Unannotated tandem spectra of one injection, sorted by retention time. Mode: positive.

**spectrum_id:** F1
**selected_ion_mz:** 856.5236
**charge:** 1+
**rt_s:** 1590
(124.9993, 2), (131.0855, 2), (184.0728, 100), (185.0766, 4), (310.3096, 5), (341.3039, 16), (465.2329, 2), (679.4872, 2)
(697.5019, 4), (715.5087, 5), (769.4728, 20)
END

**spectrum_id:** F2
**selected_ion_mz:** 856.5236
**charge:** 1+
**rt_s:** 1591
(184.1188, 3), (310.3395, 2), (341.3898, 5), (465.4003, 2), (535.5417, 2), (572.2604, 4), (574.3246, 3), (671.4598, 3)
(679.6581, 2), (697.6150, 11), (715.6083, 21), (769.5822, 39), (795.5530, 6), (797.6476, 8), (802.6372, 4), (812.7007, 5)
(813.5691, 8), (820.6313, 20), (838.5897, 100), (839.5934, 8)
END

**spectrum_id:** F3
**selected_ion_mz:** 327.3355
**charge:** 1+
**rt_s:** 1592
(97.8677, 20), (98.9841, 100), (108.0074, 20), (127.8699, 19), (127.9380, 20), (162.8872, 22), (174.9901, 29), (233.0345, 28)
(245.9914, 20)
END

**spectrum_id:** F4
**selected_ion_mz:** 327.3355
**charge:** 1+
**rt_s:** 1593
(131.1229, 6), (133.0927, 3), (137.1002, 2), (151.1107, 3), (165.1989, 3), (169.0962, 2), (175.0410, 7), (197.0280, 8)
(211.1614, 7), (228.1482, 2), (235.1660, 3), (239.2278, 5), (251.0066, 100), (253.1421, 10), (263.2179, 9), (264.2379, 4)
(267.2489, 5), (268.9620, 4), (271.2166, 8), (281.1729, 40), (283.9452, 4), (285.0947, 5), (286.3516, 5), (291.2411, 9)
(299.1666, 7), (309.2302, 35), (310.1546, 7)
END

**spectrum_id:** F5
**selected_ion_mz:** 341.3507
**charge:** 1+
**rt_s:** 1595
(95.1043, 4), (97.1005, 10), (114.1391, 3), (151.1021, 10), (153.1280, 3), (181.9533, 3), (183.1116, 9), (193.0135, 11)
(197.0560, 22), (201.0479, 4), (214.9720, 12), (229.1957, 13), (230.2141, 17), (239.1741, 5), (240.1607, 7), (249.3104, 27)
(253.0700, 16), (257.1321, 2), (259.1681, 13), (267.2196, 33), (269.2345, 7), (279.1283, 5), (281.0958, 39), (285.2715, 65)
(287.1284, 5), (295.1945, 54), (296.3077, 30), (299.0730, 31), (306.2878, 19), (323.3167, 100), (337.1715, 15)
END

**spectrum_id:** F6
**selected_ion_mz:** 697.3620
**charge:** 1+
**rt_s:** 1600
(94.0559, 3), (95.0851, 7), (97.0999, 5), (109.1007, 5), (115.0749, 4), (120.9654, 13), (166.9715, 2), (166.9810, 3)
(170.8916, 3), (203.1770, 3), (239.2337, 3), (343.0714, 2), (382.8675, 3), (407.1098, 3), (458.5581, 3), (467.3282, 4)
(471.9670, 3), (527.7839, 3), (538.5298, 3), (548.1243, 3), (555.3995, 6), (577.5171, 36), (599.5005, 24), (637.3027, 100)
(638.3056, 10)
END

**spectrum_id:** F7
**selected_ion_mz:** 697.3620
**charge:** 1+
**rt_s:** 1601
(302.9931, 3), (313.1726, 3), (319.6751, 3), (323.3900, 5), (344.3032, 2), (401.3879, 2), (413.3782, 5), (414.8293, 2)
(428.2131, 3), (523.3450, 3), (548.4004, 2), (556.3682, 2), (566.5282, 2), (573.6343, 8), (577.6001, 12), (599.5447, 100)
(600.4459, 4), (611.9377, 3), (621.5515, 2), (637.4045, 28), (638.3662, 7), (639.2110, 3), (641.1982, 2), (651.4658, 3)
(652.5591, 3), (653.5045, 6), (654.4377, 7), (674.0359, 2), (679.5631, 8)
END

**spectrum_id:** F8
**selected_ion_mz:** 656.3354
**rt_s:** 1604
(157.0251, 15), (173.0918, 5), (185.1239, 8), (213.1434, 15), (221.1938, 10), (222.1389, 8), (242.2167, 12), (256.0344, 10)
(271.1248, 13), (297.1995, 8), (337.0640, 12), (341.3471, 10), (342.3227, 20), (371.2177, 14), (372.1129, 33), (388.0063, 6)
(389.2904, 10), (390.2341, 30), (412.1720, 22), (454.3675, 8), (456.1205, 4), (472.4745, 9), (494.2948, 14), (533.4531, 27)
(535.5622, 8), (555.3160, 19), (557.4280, 15), (558.7413, 52), (571.3881, 25), (572.3124, 18), (573.0029, 21), (597.0488, 8)
(602.3300, 5), (612.2363, 9), (637.5728, 58), (638.4144, 100)
END

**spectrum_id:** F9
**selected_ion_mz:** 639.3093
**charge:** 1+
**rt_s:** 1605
(91.0539, 1), (147.1163, 9), (148.1197, 5), (149.1230, 1), (161.1315, 1), (162.1355, 1), (189.1629, 1), (190.1665, 1)
(260.9916, 5), (261.9944, 1), (262.9956, 1), (307.1080, 1), (308.1115, 1), (337.0225, 13), (338.0258, 12), (339.0272, 6)
(363.1700, 1), (364.1741, 2), (365.1755, 1), (393.0847, 19), (394.0880, 27), (395.0903, 19), (413.0539, 1), (414.0563, 2)
(415.0609, 1), (449.1466, 1), (450.1506, 3), (451.1526, 2), (469.1165, 1), (470.1189, 2), (471.1226, 2), (526.1845, 2)
(527.1854, 2), (582.2433, 1), (583.2473, 2), (639.3098, 100)
END

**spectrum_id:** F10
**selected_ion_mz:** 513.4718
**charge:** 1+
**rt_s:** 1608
(138.9936, 13), (164.9716, 9), (207.0784, 11), (209.0114, 8), (217.1195, 7), (221.2270, 6), (230.2011, 62), (233.2679, 13)
(313.3020, 7), (325.1061, 7), (328.2337, 6), (341.4186, 7), (363.9767, 5), (372.1286, 7), (383.0599, 12), (387.3818, 6)
(389.1385, 9), (395.2892, 6), (425.3088, 24), (428.1874, 21), (430.3307, 7), (439.1516, 7), (450.4958, 24), (452.4509, 10)
(453.2043, 23), (455.4825, 33), (457.2896, 13), (461.1871, 8), (468.4255, 24), (469.2860, 7), (481.2923, 9), (486.2680, 11)
(495.3443, 100), (496.4768, 65), (503.7649, 7), (504.9370, 19)
END

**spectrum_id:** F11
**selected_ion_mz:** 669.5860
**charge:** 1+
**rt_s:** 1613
(165.1302, 11), (230.0939, 40), (231.1929, 26), (298.2346, 40), (298.9857, 13), (355.3498, 11), (357.1895, 16), (364.2499, 56)
(365.3426, 10), (390.2171, 18), (395.2949, 23), (401.2917, 21), (413.0477, 12), (430.8571, 18), (441.5082, 26), (460.3514, 22)
(481.2643, 23), (485.4824, 25), (497.2805, 10), (527.3954, 29), (529.2877, 51), (551.1305, 27), (562.4153, 17), (571.3923, 36)
(581.4019, 15), (593.4578, 16), (605.7125, 39), (609.4801, 52), (611.6204, 100), (613.5233, 17), (614.3723, 25), (626.3602, 19)
(631.6297, 21), (651.5071, 80), (652.3710, 26), (660.5008, 30)
END

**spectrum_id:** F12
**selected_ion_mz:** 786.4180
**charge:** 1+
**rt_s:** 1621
(203.9873, 2), (221.0716, 15), (239.0923, 12), (311.2067, 2), (341.3277, 2), (548.3183, 70), (565.4580, 2), (645.3942, 4)
(663.5228, 3), (725.5219, 2), (743.4795, 11), (768.4089, 100), (769.4285, 15)
END

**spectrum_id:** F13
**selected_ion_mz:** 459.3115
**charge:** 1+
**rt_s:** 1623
(155.0164, 3), (165.9630, 3), (181.0870, 3), (204.0229, 16), (205.1054, 4), (233.0404, 18), (234.0153, 14), (239.0616, 3)
(248.2854, 3), (283.0403, 4), (287.1715, 5), (299.1362, 4), (311.2112, 5), (321.2144, 6), (327.2285, 3), (328.2767, 4)
(330.2123, 6), (353.1047, 4), (361.4245, 8), (371.2273, 5), (385.2250, 4), (388.4743, 5), (389.2996, 5), (396.4434, 17)
(398.9462, 14), (403.2291, 60), (405.2899, 12), (413.2898, 5), (414.3379, 38), (417.3232, 6), (424.5136, 3), (436.7780, 6)
(441.3399, 100), (442.2293, 100), (443.2838, 11), (450.1805, 19)
END

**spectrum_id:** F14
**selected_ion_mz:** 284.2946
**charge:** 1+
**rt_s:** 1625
(128.0856, 2), (143.0739, 3), (150.1735, 3), (151.1833, 2), (152.1666, 2), (164.1444, 2), (171.1203, 4), (178.0744, 2)
(185.1637, 2), (192.1583, 3), (199.1616, 5), (213.2443, 3), (227.1872, 2), (247.2310, 5), (248.1950, 55), (249.2332, 37)
(265.2378, 3), (266.2203, 100), (267.2332, 65)
END

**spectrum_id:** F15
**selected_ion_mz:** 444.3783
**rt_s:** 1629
(106.0098, 7), (106.9907, 6), (123.0235, 19), (151.0794, 9), (207.0357, 5), (210.0526, 7), (213.0859, 6), (224.2526, 11)
(225.9523, 5), (227.0192, 6), (233.2092, 10), (243.1835, 10), (255.9962, 9), (263.2544, 13), (298.1734, 7), (309.3085, 5)
(311.8435, 6), (323.3120, 8), (325.2475, 18), (328.3665, 8), (340.9224, 10), (342.1301, 6), (355.3454, 10), (359.2407, 11)
(381.2530, 31), (384.3647, 17), (385.3679, 23), (388.3092, 10), (389.2507, 11), (398.4511, 16), (399.3745, 34), (402.3439, 14)
(409.2348, 8), (426.3045, 100), (427.3763, 91), (428.1042, 8)
END

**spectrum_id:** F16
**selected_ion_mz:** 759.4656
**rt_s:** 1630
(184.1223, 3), (217.1390, 6), (219.1158, 19), (281.0247, 11), (282.0886, 6), (341.2234, 3), (356.0789, 2), (392.4087, 3)
(430.1501, 5), (467.4227, 2), (468.3136, 25), (496.8309, 2), (503.1235, 7), (504.1324, 10), (523.4108, 6), (524.3298, 100)
(574.5359, 7), (605.7027, 8), (618.5669, 5), (627.2343, 3), (628.4835, 3), (630.1509, 73), (630.8826, 2), (661.5602, 4)
(674.5087, 3), (685.5498, 7), (686.4169, 15), (696.4730, 4), (699.5909, 4), (701.5286, 6), (714.5062, 3), (716.4536, 5)
(741.5629, 32), (742.6285, 16)
END

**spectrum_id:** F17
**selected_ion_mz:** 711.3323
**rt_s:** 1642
(283.9305, 10), (384.0943, 12), (397.2345, 10), (418.9392, 10), (427.1148, 11), (430.8716, 10), (469.4594, 20), (489.4067, 9)
(511.2237, 15), (528.0412, 12), (530.4843, 16), (544.9415, 28), (560.2015, 13), (564.4009, 39), (570.6355, 33), (587.5017, 39)
(590.6511, 21), (591.6934, 25), (595.2297, 12), (612.4518, 16), (613.4758, 21), (623.2203, 18), (637.6991, 36), (649.3146, 35)
(652.6332, 38), (653.2377, 12), (655.2775, 10), (658.2168, 12), (665.4282, 22), (667.0160, 11), (668.4186, 44), (678.5984, 12)
(690.0219, 31), (692.6226, 54), (693.3994, 100), (694.9030, 13)
END

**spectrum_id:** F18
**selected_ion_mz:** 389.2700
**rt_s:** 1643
(170.1175, 10), (184.2295, 2), (204.0818, 2), (206.0326, 27), (250.2376, 3), (306.1641, 50), (372.2480, 100)
END

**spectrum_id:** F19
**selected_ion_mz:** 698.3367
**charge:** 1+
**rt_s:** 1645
(120.9657, 5), (329.0988, 5), (330.0994, 3), (340.0415, 2), (409.0624, 4), (410.0626, 3), (541.1564, 11), (542.1594, 33)
(579.5270, 4), (597.2188, 22), (598.2215, 100), (638.3801, 4), (653.2767, 7), (654.2839, 73)
END

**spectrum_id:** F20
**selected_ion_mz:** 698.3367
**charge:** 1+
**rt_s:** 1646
(270.1676, 3), (341.2664, 3), (361.2581, 4), (365.2525, 2), (385.4120, 2), (454.1198, 2), (492.4332, 3), (549.3295, 2)
(558.6473, 6), (559.6063, 4), (578.6201, 7), (579.6152, 4), (598.5594, 4), (600.5576, 36), (601.6294, 22), (603.1602, 2)
(617.5506, 2), (640.4054, 8), (653.3848, 7), (654.3729, 100), (655.0787, 8), (656.2373, 10), (657.2354, 4), (667.6057, 3)
(681.0463, 6), (681.6816, 11), (682.4127, 3)
END

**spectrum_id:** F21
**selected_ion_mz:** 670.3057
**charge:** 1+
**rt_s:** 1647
(169.0359, 9), (195.2278, 6), (227.1640, 21), (265.1004, 19), (283.2158, 9), (313.3175, 13), (332.4051, 10), (340.0564, 15)
(347.0881, 4), (378.3538, 11), (388.3840, 6), (395.3279, 21), (453.3564, 7), (481.4431, 9), (482.5121, 11), (517.4376, 8)
(527.3331, 4), (529.5326, 14), (539.5198, 7), (543.5327, 9), (557.2698, 9), (560.5292, 7), (573.5217, 100), (586.3423, 6)
(589.1768, 12), (607.7960, 4), (611.3565, 22), (612.8100, 14), (615.2280, 19), (616.3455, 12), (623.3643, 7), (627.2374, 29)
(641.8926, 19), (648.9789, 16), (653.5016, 77), (654.4539, 25)
END

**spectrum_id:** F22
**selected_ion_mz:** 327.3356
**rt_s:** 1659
(109.1036, 2), (143.0928, 4), (149.1589, 2), (163.0514, 3), (164.0358, 6), (175.0683, 12), (193.2500, 4), (237.1922, 3)
(240.9617, 4), (251.0000, 100), (263.2823, 18), (267.1972, 7), (271.1754, 5), (281.3198, 30), (282.2047, 3), (291.2782, 3)
(294.3634, 4), (295.3058, 2), (297.2682, 4), (309.3509, 31), (310.1987, 6), (311.3385, 22)
END

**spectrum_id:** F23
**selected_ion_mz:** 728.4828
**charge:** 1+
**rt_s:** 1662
(184.0532, 100), (208.1342, 3), (225.0704, 5), (364.0436, 2), (365.2115, 5), (438.4459, 3), (445.2036, 4), (447.3569, 2)
(504.4644, 3), (505.3264, 2), (506.3505, 3), (543.3456, 3), (545.4761, 2), (587.5101, 4), (604.4463, 7), (605.4910, 23)
(629.8169, 5), (630.6396, 8), (669.3290, 2), (670.3870, 3), (684.4081, 4), (685.3519, 31), (709.6489, 6), (710.5371, 14)
(711.5437, 4)
END

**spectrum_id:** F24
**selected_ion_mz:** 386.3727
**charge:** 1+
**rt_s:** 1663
(97.0464, 7), (116.0217, 3), (123.0848, 3), (134.0822, 7), (159.2024, 4), (166.1077, 3), (174.2179, 4), (191.9764, 3)
(198.0643, 4), (228.1949, 5), (239.1384, 3), (241.2028, 3), (245.0336, 9), (254.1122, 6), (256.2117, 11), (260.1486, 4)
(270.1107, 3), (281.0866, 5), (283.1706, 8), (292.1850, 7), (297.2527, 7), (301.1430, 4), (304.2707, 6), (316.8724, 9)
(323.2920, 8), (324.0019, 6), (325.1595, 4), (326.2444, 18), (327.1685, 8), (328.3758, 10), (330.2216, 3), (334.3569, 5)
(341.1262, 57), (350.0621, 8), (358.3651, 3), (386.3745, 100)
END

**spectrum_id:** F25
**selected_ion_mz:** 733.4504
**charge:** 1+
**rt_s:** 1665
(106.8513, 6), (126.8275, 4), (135.0801, 6), (135.9956, 4), (184.0730, 100), (185.0765, 13), (191.1425, 24), (202.7593, 5)
(225.2225, 4), (292.2815, 4), (405.1403, 4), (447.0552, 5), (509.8874, 5), (556.4299, 5)
END

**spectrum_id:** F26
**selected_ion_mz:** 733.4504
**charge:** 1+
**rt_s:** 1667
(184.1437, 59), (294.8847, 10), (383.1472, 15), (422.7573, 12), (445.3917, 19), (449.9625, 28), (503.3829, 15), (547.4963, 13)
(558.6063, 27), (560.9755, 10), (562.1269, 19), (574.6146, 16), (591.3826, 12), (592.8118, 13), (610.6340, 45), (615.2408, 15)
(635.5071, 28), (647.7299, 24), (651.1588, 13), (652.4358, 20), (670.5757, 30), (673.5482, 25), (677.6696, 14), (684.8809, 11)
(689.0845, 23), (689.8837, 38), (698.4290, 18), (699.7139, 43), (701.5349, 21), (703.7607, 12), (706.6589, 17), (714.2860, 15)
(715.6184, 100), (716.4950, 57), (723.9087, 23), (727.0227, 26)
END

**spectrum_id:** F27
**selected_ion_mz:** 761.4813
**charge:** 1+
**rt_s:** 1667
(124.9993, 2), (135.0800, 6), (149.0956, 3), (151.0749, 26), (163.1476, 2), (184.0728, 100), (185.0766, 10), (191.1425, 75)
(207.1372, 21), (452.2176, 3)
END

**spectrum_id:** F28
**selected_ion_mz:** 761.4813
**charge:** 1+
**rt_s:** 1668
(184.0553, 7), (207.0564, 8), (219.1377, 2), (410.1447, 4), (508.3244, 2), (548.0842, 8), (604.3843, 3), (642.4246, 5)
(660.3381, 11), (697.4282, 2), (698.4404, 70), (716.4386, 100), (743.5474, 6)
END

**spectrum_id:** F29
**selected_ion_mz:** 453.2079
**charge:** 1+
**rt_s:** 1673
(184.0895, 5), (191.0927, 3), (192.1229, 4), (195.1847, 8), (210.0371, 4), (217.1941, 6), (262.0963, 4), (263.0487, 4)
(272.2307, 5), (278.2690, 18), (312.3111, 13), (313.3395, 5), (320.3478, 7), (323.2648, 6), (325.3122, 61), (327.1140, 5)
(341.1042, 5), (344.2751, 3), (345.0918, 4), (357.2003, 4), (363.3219, 6), (367.3775, 6), (374.2680, 4), (381.3596, 9)
(389.4243, 5), (395.2925, 14), (397.2750, 18), (407.2538, 11), (408.2175, 100), (409.0588, 15), (411.3436, 24), (417.3955, 8)
(425.4209, 5), (435.3879, 61), (436.4100, 25), (443.7947, 4)
END

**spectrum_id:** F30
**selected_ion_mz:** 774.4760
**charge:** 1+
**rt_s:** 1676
(183.9639, 4), (186.0938, 3), (223.2450, 3), (242.0436, 6), (248.1131, 3), (339.3545, 4), (353.0998, 3), (378.3086, 3)
(391.2858, 5), (421.3077, 10), (447.6593, 4), (449.1664, 3), (490.1778, 4), (497.3905, 8), (498.1664, 5), (508.0946, 5)
(534.3497, 5), (562.4368, 3), (627.5103, 4), (633.6049, 13), (651.3854, 8), (656.3866, 6), (674.6299, 4), (676.6053, 17)
(677.3599, 5), (689.2806, 4), (714.7030, 3), (718.6283, 3), (720.3093, 3), (729.6725, 3), (731.5760, 9), (732.6749, 3)
(738.5701, 6), (742.5369, 4), (756.5953, 100), (757.4462, 5)
END

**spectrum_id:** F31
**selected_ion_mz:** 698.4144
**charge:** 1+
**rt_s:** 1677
(191.0385, 5), (311.2718, 2), (452.2050, 16), (508.3331, 33), (578.3708, 2), (586.4155, 8), (599.5826, 8), (600.6365, 15)
(622.6629, 2), (642.3516, 100), (643.1926, 3), (653.4241, 6), (680.5016, 5), (681.5122, 3)
END

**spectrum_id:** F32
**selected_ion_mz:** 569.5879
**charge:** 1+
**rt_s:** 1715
(93.0841, 5), (129.9577, 4), (284.2949, 38), (285.2973, 100), (286.3005, 52), (309.1495, 4), (313.0369, 5), (460.5238, 4)
(520.6810, 5), (567.2821, 5)
END

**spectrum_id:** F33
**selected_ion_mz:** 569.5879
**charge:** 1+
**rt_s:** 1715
(284.2528, 55), (285.2545, 100), (286.2785, 52)
END

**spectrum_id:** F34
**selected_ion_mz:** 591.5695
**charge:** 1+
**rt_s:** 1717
(253.2278, 5), (263.1412, 5), (265.1264, 5), (284.1614, 4), (292.2475, 5), (307.2938, 21), (308.2953, 21), (312.3172, 4)
(341.3474, 4), (353.2593, 4), (412.9620, 4), (428.2252, 10), (437.3890, 5), (443.1491, 4), (449.3630, 5), (450.4109, 14)
(451.3986, 4), (465.5658, 6), (475.3249, 4), (489.6597, 7), (491.3224, 4), (501.3518, 4), (506.2268, 12), (516.6902, 5)
(527.4276, 4), (531.4551, 10), (533.7997, 7), (547.1517, 5), (548.6702, 4), (555.2353, 4), (556.4360, 6), (559.5371, 6)
(563.2322, 6), (573.4855, 100), (574.4705, 47), (582.2841, 5)
END

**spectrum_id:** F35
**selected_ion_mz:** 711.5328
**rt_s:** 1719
(197.0224, 32), (233.1901, 17), (241.0901, 44), (286.3392, 48), (291.0947, 11), (305.8827, 17), (307.3154, 29), (333.0299, 18)
(371.0534, 30), (427.0157, 100), (428.4668, 16), (437.3002, 26), (444.1467, 39), (538.1034, 22), (539.9073, 57), (568.4282, 42)
(570.5868, 15), (571.6216, 57), (608.6017, 36), (612.6974, 49), (613.6438, 22), (619.9724, 20), (625.3010, 22), (626.8490, 42)
(630.1216, 37), (631.7238, 72), (634.6023, 19), (639.7286, 51), (648.6609, 42), (649.8490, 32), (652.5980, 35), (653.4893, 34)
(666.2897, 49), (683.8934, 47), (693.7583, 61), (694.5460, 85)
END

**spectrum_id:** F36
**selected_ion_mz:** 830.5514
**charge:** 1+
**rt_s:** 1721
(184.0052, 14), (362.1931, 5), (496.3418, 12), (634.5209, 3), (771.5837, 3), (794.6497, 11), (812.5938, 100), (813.3397, 3)
END

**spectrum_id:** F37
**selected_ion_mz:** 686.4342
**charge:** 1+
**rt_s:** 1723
(183.0745, 3), (201.9898, 8), (239.2264, 5), (297.0045, 9), (332.2267, 8), (338.2792, 2), (361.9134, 3), (373.3684, 6)
(376.1083, 3), (403.2513, 8), (404.2072, 7), (417.1170, 5), (440.4915, 2), (496.4457, 7), (517.5693, 7), (542.4673, 3)
(545.5020, 100), (547.4139, 4), (555.4617, 4), (587.6219, 4), (594.3530, 2), (600.9399, 3), (623.6481, 12), (627.2203, 11)
(628.5089, 13), (629.4291, 6), (631.3013, 11), (659.5402, 5), (668.5772, 5), (669.5032, 14), (682.8372, 5)
END

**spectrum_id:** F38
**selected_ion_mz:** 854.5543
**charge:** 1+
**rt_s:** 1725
(183.9713, 21), (478.4323, 4), (496.3820, 12), (542.4892, 3), (636.5439, 4), (695.6028, 4), (713.6383, 8), (731.6582, 3)
(740.6456, 3), (752.6460, 4), (766.6205, 4), (778.5294, 2), (795.6399, 11), (810.8894, 4), (811.6541, 7), (818.6080, 12)
(836.5815, 100), (837.5619, 5)
END

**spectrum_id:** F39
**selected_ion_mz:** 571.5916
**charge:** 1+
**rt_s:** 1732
(137.1097, 10), (162.9617, 24), (185.0715, 25), (186.0159, 12), (206.9295, 12), (230.1247, 13), (231.0978, 7), (287.1907, 24)
(288.0684, 18), (289.2252, 54), (296.0479, 37), (306.3794, 23), (308.1969, 37), (313.3805, 21), (315.2138, 20), (339.1709, 32)
(341.3932, 24), (349.3043, 16), (381.4197, 18), (395.3922, 16), (396.9115, 12), (403.3717, 23), (464.3391, 35), (484.0724, 11)
(486.1034, 29), (513.0044, 18), (514.3127, 10), (527.0173, 8), (528.1602, 42), (553.5067, 100), (554.5021, 62), (556.0961, 35)
END

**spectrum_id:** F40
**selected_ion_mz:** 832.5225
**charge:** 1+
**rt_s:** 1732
(95.0853, 2), (104.1069, 2), (124.9995, 7), (184.0728, 100), (185.0765, 14), (186.0771, 6), (310.3094, 3), (341.3037, 17)
(395.3152, 3)
END

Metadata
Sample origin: Mus musculus
MS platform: LTQ Orbitrap Velos
Study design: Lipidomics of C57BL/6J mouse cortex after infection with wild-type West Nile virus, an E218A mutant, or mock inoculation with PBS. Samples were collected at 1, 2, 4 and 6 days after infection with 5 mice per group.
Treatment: West Nile virus E218A mutant
Extract: MPLEx chloroform/methanol, lipid phase
Material: brain cortex
Time: 1 days
Method: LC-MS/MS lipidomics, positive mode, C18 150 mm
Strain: C57BL/6J
Project: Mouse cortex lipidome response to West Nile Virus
